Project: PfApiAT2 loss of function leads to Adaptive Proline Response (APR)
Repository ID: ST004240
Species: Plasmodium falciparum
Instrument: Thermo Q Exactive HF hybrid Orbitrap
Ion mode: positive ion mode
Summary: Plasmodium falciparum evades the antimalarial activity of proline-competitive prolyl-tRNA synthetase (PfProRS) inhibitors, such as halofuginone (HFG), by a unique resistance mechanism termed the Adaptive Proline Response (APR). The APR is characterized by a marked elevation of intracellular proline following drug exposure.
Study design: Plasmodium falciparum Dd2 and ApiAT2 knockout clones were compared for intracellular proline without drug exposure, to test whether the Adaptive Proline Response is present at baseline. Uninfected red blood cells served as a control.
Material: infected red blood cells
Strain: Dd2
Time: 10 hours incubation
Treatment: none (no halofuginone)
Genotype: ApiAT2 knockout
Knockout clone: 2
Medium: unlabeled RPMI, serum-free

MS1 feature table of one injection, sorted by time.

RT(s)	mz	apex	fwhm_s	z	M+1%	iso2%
98	265.252	3.2e5	3	-	-	-
98	589.518	3.1e5	5	1	40	-
98	573.487	3.0e5	5	-	-	-
98	672.559	2.9e5	4	-	-	-
98	607.390	2.8e5	4	1	48	-
98	594.516	2.7e5	4	-	-	-
98	651.535	2.7e5	4	-	-	-
99	598.540	9.5e5	5	1	48	8
99	70.950	5.5e5	3	-	-	-
99	314.276	3.1e6	4	1	13	-
99	639.496	1.3e6	6	-	-	-
99	327.289	1.0e6	4	1	25	-
99	263.237	9.9e5	5	1	22	-
99	70.503	9.3e5	4	-	-	-
99	582.509	7.3e5	4	1	38	-
99	625.558	7.0e5	4	-	-	-
99	593.514	5.8e5	4	-	-	-
99	536.165	5.6e5	4	1	43	27
99	363.289	5.1e5	4	-	-	-
99	650.571	5.0e5	4	-	-	-
99	359.257	4.8e5	5	1	20	-
99	652.551	4.8e5	6	-	-	-
99	627.536	4.0e5	6	-	-	-
99	625.519	3.5e5	5	-	-	-
99	563.503	2.9e5	4	1	49	-
99	589.481	2.8e5	6	-	-	-
99	580.493	2.7e5	4	-	-	-
100	641.511	2.7e6	5	-	-	-
100	615.496	2.1e6	5	1	46	-
100	584.524	1.9e6	4	1	33	-
100	656.524	1.8e6	4	1	36	-
100	311.257	1.4e6	4	1	17	-
100	595.529	1.3e6	4	-	-	-
100	620.532	1.2e6	5	-	-	-
100	602.522	1.1e6	4	-	-	-
100	335.257	1.0e6	4	1	27	-
100	591.498	8.4e5	5	1	34	-
100	576.506	7.7e5	5	-	-	-
100	630.509	7.0e5	4	1	37	-
100	549.488	6.3e5	4	-	-	-
